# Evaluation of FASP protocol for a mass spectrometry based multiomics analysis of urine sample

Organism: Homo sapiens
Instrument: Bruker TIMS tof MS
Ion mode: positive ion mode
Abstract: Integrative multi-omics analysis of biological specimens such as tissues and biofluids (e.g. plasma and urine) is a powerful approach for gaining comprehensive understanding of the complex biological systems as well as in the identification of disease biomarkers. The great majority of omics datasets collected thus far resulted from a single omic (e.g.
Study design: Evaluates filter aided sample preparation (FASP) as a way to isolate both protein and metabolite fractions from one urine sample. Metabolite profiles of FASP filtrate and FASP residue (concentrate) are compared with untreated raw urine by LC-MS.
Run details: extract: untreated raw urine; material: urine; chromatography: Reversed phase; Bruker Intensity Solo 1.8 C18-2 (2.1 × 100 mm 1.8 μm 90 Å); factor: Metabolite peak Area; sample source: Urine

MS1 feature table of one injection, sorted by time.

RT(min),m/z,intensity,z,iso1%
0.75,314.914,3.0e3,1,34
0.75,372.948,2.8e3,1,36
0.75,460.882,1.9e3,-,-
0.76,272.955,9.1e3,-,-
0.76,232.925,7.8e3,-,-
0.76,474.826,6.5e3,1,10
0.76,572.827,6.5e3,1,40
0.76,556.851,5.1e3,1,49
0.76,274.988,4.7e3,1,25
0.76,588.805,4.0e3,1,26
0.76,388.925,3.8e3,1,22
0.76,218.907,3.4e3,-,-
0.76,346.903,3.3e3,1,22
0.76,476.860,2.1e3,-,-
0.76,131.035,2.1e3,-,-
0.76,84.034,2.1e3,-,-
0.76,702.783,2.1e3,1,51
0.76,348.936,2.1e3,1,39
0.76,290.965,2.0e3,-,-
0.76,540.873,1.8e3,-,-
0.76,670.826,1.8e3,1,53
0.77,83.020,7.8e3,-,-
0.77,98.994,3.0e3,-,-
0.77,310.977,2.9e3,1,35
0.77,170.925,2.8e3,-,-
0.77,362.881,2.5e3,-,-
0.77,686.805,2.4e3,1,42
0.77,364.914,2.2e3,1,23
0.78,318.933,4.6e3,1,35
0.79,396.878,3.6e3,-,-
0.79,480.842,2.9e3,-,-
0.79,336.906,1.9e3,-,-
0.79,386.919,1.7e3,-,-
0.79,282.900,7.5e3,-,-
0.79,266.923,6.3e3,1,23
0.79,464.865,4.0e3,1,27
0.79,532.851,3.6e3,1,31
0.79,412.855,3.0e3,-,-
0.79,730.791,2.6e3,1,41
0.79,284.933,2.1e3,-,-
0.79,646.828,2.0e3,1,36
0.79,736.808,1.9e3,1,50
0.79,584.861,1.8e3,-,-
0.79,594.819,1.8e3,-,-
0.80,402.896,8.8e3,1,27
0.80,616.813,3.5e3,1,20
0.80,600.837,3.4e3,1,37
0.80,548.827,3.2e3,-,-
0.80,516.874,2.7e3,-,-
0.80,662.807,2.0e3,-,-
0.80,632.787,1.9e3,-,-
0.80,700.773,1.8e3,-,-
0.81,334.909,9.5e3,1,20
0.81,350.885,9.0e3,1,11
0.81,486.857,9.0e3,1,26
0.81,236.902,9.0e3,1,14
0.81,434.846,6.0e3,1,14
0.81,554.844,5.3e3,1,27
0.81,366.860,3.6e3,-,-
0.81,684.799,3.1e3,1,41
0.81,668.823,2.7e3,-,-
0.81,752.784,2.4e3,1,40
0.81,250.945,2.3e3,1,24
0.81,820.768,2.1e3,1,55
0.81,420.894,2.0e3,1,43
0.81,804.795,2.0e3,-,-
0.81,338.837,1.9e3,-,-
0.81,252.879,1.8e3,-,-
0.82,220.931,9.0e3,-,-
0.82,502.833,7.9e3,1,20
0.82,470.881,7.6e3,1,20
0.82,356.901,7.5e3,1,17
0.82,408.913,6.0e3,1,28
0.82,518.807,4.9e3,-,-
0.82,622.830,4.7e3,1,21
0.82,570.819,4.6e3,-,-
0.82,492.875,4.5e3,-,-
0.82,690.816,3.9e3,1,26
0.82,524.824,3.8e3,-,-
0.82,638.804,3.7e3,1,17
0.82,706.790,3.6e3,1,28
0.82,204.954,3.4e3,-,-
0.82,758.803,3.3e3,1,33
0.82,560.861,3.2e3,-,-
0.82,538.868,3.1e3,1,29
0.82,674.841,3.1e3,-,-
0.82,586.793,2.7e3,-,-
0.82,606.855,2.4e3,-,-
0.82,722.765,2.0e3,-,-
0.82,826.787,1.9e3,1,56
0.82,888.756,1.8e3,-,-
0.82,872.781,1.8e3,-,-
0.83,336.839,8.3e3,-,-
0.83,372.876,6.7e3,-,-
0.83,508.850,6.2e3,-,-
0.83,576.836,4.8e3,1,14
0.83,388.850,4.6e3,-,-
0.83,644.822,4.1e3,1,28
0.83,660.796,3.9e3,1,28
0.83,712.808,3.5e3,1,17
0.83,774.776,3.3e3,1,28
0.83,472.811,3.1e3,-,-
0.83,628.847,3.1e3,-,-
0.83,340.926,2.8e3,-,-
0.83,842.763,2.4e3,1,35
0.83,728.783,2.4e3,-,-
0.83,582.854,2.3e3,-,-
0.83,780.794,2.1e3,-,-
0.83,540.798,1.9e3,-,-
0.83,514.868,1.8e3,-,-
0.83,764.820,1.8e3,-,-
0.84,394.868,7.8e3,-,-
0.84,446.881,6.0e3,-,-
0.84,462.855,5.2e3,-,-
0.84,362.921,4.2e3,-,-
0.84,430.907,3.2e3,-,-
0.84,478.829,3.0e3,-,-
0.84,592.810,3.0e3,-,-
0.84,310.908,2.6e3,-,-
0.84,238.900,2.3e3,-,-
0.84,696.834,2.3e3,-,-
0.84,530.841,2.2e3,-,-
0.84,598.828,2.2e3,-,-
0.84,666.814,1.7e3,-,-
0.85,378.894,8.1e3,-,-
0.85,106.949,5.1e3,-,-
0.85,174.935,4.7e3,-,-
0.85,410.842,4.1e3,-,-
0.85,158.962,3.6e3,-,-
0.85,326.882,3.6e3,-,-
0.85,342.856,2.1e3,-,-
0.85,546.815,1.9e3,-,-
0.86,190.909,8.9e3,-,-
0.86,378.833,5.7e3,-,-
0.86,362.858,4.8e3,-,-
0.86,124.921,4.7e3,-,-
0.86,276.867,4.6e3,-,-
0.86,394.807,3.9e3,-,-
0.86,300.890,3.6e3,-,-
0.86,430.843,3.5e3,-,-
0.86,290.843,2.9e3,-,-
0.86,536.796,2.6e3,-,-
0.86,206.883,2.6e3,-,-
0.86,582.791,2.5e3,-,-
0.86,462.793,2.5e3,-,-
0.86,520.822,2.4e3,-,-
0.86,498.831,2.3e3,-,-
0.86,514.805,2.3e3,-,-
0.86,650.779,2.3e3,-,-
0.86,530.780,2.2e3,-,-
0.86,604.784,2.2e3,-,-
0.86,566.817,2.2e3,-,-
0.86,598.766,2.1e3,-,-
0.86,666.751,1.9e3,-,-
0.86,346.882,1.8e3,-,-
0.86,718.763,1.8e3,-,-
0.86,734.738,1.8e3,-,-
0.87,316.864,7.5e3,-,-
0.87,332.838,6.5e3,-,-
0.87,446.819,3.7e3,-,-
0.87,400.823,3.5e3,-,-
0.87,452.837,3.5e3,-,-
0.87,468.810,3.0e3,-,-
0.87,203.220,2.9e3,-,-
0.87,348.813,2.4e3,-,-
0.87,205.152,2.2e3,-,-
0.88,60.080,4.1e3,-,-
0.88,130.084,1.7e3,-,-
0.89,250.864,8.5e3,-,-
0.89,266.838,8.5e3,-,-
0.89,234.890,5.4e3,-,-
0.89,294.862,4.5e3,-,-
0.89,216.919,4.0e3,-,-
0.89,278.888,3.2e3,-,-
0.89,152.066,3.2e3,-,-
0.89,84.080,3.0e3,-,-
0.90,211.138,5.9e3,-,-
0.90,40.961,5.6e3,-,-
0.90,227.112,4.1e3,-,-
0.90,322.810,3.1e3,-,-
0.90,279.125,2.8e3,-,-
0.90,296.859,2.4e3,-,-
0.90,227.133,2.3e3,-,-
0.90,312.833,2.2e3,-,-
0.90,218.917,2.0e3,-,-
0.91,306.835,2.9e3,-,-
0.91,198.862,2.0e3,-,-
0.92,116.889,4.3e3,-,-
0.92,238.839,4.2e3,-,-
0.92,164.918,4.0e3,-,-
0.93,82.944,4.0e3,-,-
0.93,324.807,2.0e3,-,-
0.94,212.839,4.7e3,-,-
0.94,98.917,4.5e3,-,-
0.94,256.811,3.7e3,-,-
0.94,222.865,3.6e3,-,-
0.94,240.836,3.5e3,-,-
0.94,338.789,2.1e3,-,-
0.94,58.952,2.1e3,-,-
0.94,206.890,1.8e3,-,-
